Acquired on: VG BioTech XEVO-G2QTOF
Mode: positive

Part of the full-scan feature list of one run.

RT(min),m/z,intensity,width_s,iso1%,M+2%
0.36,156.968,1.6e2,8,-,-
0.36,184.985,2.4e2,5,-,-
0.37,143.958,3.1e2,10,-,-
0.37,117.934,2.6e2,7,-,-
0.37,236.933,1.4e2,2,-,-
0.38,156.962,1.7e2,2,-,-
0.38,182.959,1.6e2,2,-,-
0.39,145.952,1.4e2,2,-,-
0.40,161.970,1.6e2,2,-,-
0.40,223.064,1.4e2,1,-,-
0.40,118.941,2.1e2,3,-,-
0.40,107.950,1.4e2,6,-,-
0.41,159.959,1.3e2,2,-,-
0.42,96.961,2.4e2,2,-,-
0.43,113.958,1.8e2,2,-,-
0.43,102.010,1.5e2,2,-,-
0.43,118.943,2.3e2,3,-,-
0.43,139.962,2.1e2,5,-,-
0.44,145.929,2.6e2,6,-,-
0.44,182.963,1.3e2,4,-,-
0.44,113.966,2.3e2,2,-,-
0.45,118.942,3.6e2,2,-,-
0.45,106.992,1.6e2,2,-,-
0.46,107.951,1.8e2,4,-,-
0.46,139.964,1.5e2,9,-,-
0.46,143.960,3.3e2,4,-,-
0.47,117.930,1.8e2,1,-,-
0.47,145.954,1.7e2,3,-,-
0.47,156.966,1.6e2,5,-,-
0.50,142.956,1.7e2,5,-,-
0.50,113.061,1.3e2,3,-,-
0.51,159.962,1.6e2,3,-,-
0.52,169.980,1.4e2,3,-,-
0.52,184.981,2.0e2,3,-,-
0.52,171.993,1.6e2,2,-,-
0.53,163.941,3.3e2,16,-,-
0.53,159.967,2.9e2,2,-,-
0.53,107.950,1.8e2,2,-,-
0.54,161.964,1.3e2,3,-,-
0.54,97.968,1.8e2,2,-,-
0.54,297.076,1.2e2,3,-,-
0.55,159.969,4.0e2,1,-,-
0.55,142.958,2.3e2,2,-,-
0.55,182.957,1.4e2,3,-,-
0.55,149.927,1.3e2,4,-,-
0.56,157.998,2.4e2,2,-,-
0.57,147.931,2.0e2,9,-,-
0.57,145.932,1.6e2,2,-,-
0.59,159.966,3.6e2,7,-,-
0.59,102.012,2.0e2,3,-,-
0.59,130.008,1.8e2,2,-,-
0.59,153.125,1.5e2,2,-,-
0.60,184.984,1.8e2,6,-,-
0.60,145.929,1.8e2,7,-,-
0.60,161.965,1.6e2,2,-,-
0.60,107.949,1.4e2,6,-,-
0.62,156.966,1.8e2,3,-,-
0.63,113.963,3.1e2,13,-,-
0.66,184.979,1.2e2,4,-,-
0.66,113.960,2.1e2,5,-,-
0.67,158.008,2.3e2,2,-,-
0.67,139.964,1.8e2,4,-,-
0.68,163.938,2.1e2,4,-,-
0.68,153.126,1.3e2,2,-,-
0.68,186.962,2.5e2,4,-,-
0.68,118.942,1.7e2,2,-,-
0.69,149.931,1.2e2,2,-,-
0.71,203.920,1.7e2,5,-,-
0.72,95.044,1.8e2,4,-,-
0.73,66.019,3.8e2,4,-,-
0.73,316.952,3.4e2,4,-,-
0.75,88.990,4.2e2,4,-,-
0.75,157.014,2.5e2,4,-,-
0.75,265.928,1.3e2,8,-,-
0.88,249.039,3.3e2,4,-,-
0.95,157.049,3.9e2,5,-,-
0.95,115.038,3.8e2,4,-,-
0.95,203.048,3.8e2,10,-,-
0.95,113.023,3.1e2,6,-,-
0.95,379.172,2.8e2,6,-,-
0.95,175.108,2.5e2,4,-,-
0.95,99.043,1.9e2,7,-,-
0.96,172.061,3.9e2,8,-,-
0.96,174.076,3.8e2,6,-,-
0.96,613.157,3.6e2,7,-,-
0.96,411.153,3.1e2,6,-,-
0.96,203.051,3.1e2,6,-,-
0.96,204.087,2.8e2,10,-,-
0.96,144.102,2.2e2,4,-,-
0.96,216.967,1.8e2,10,-,-
0.96,494.014,1.6e2,8,-,-
0.96,367.186,1.5e2,6,-,-
0.96,150.076,1.4e2,11,-,-
0.96,331.965,1.3e2,6,-,-
0.98,517.008,3.0e2,8,-,-
0.98,231.100,2.3e2,7,-,-
0.98,109.025,2.0e2,7,-,-
1.00,463.060,1.3e2,4,-,-
1.02,275.997,3.0e2,5,-,-
1.02,144.128,2.7e2,8,-,-
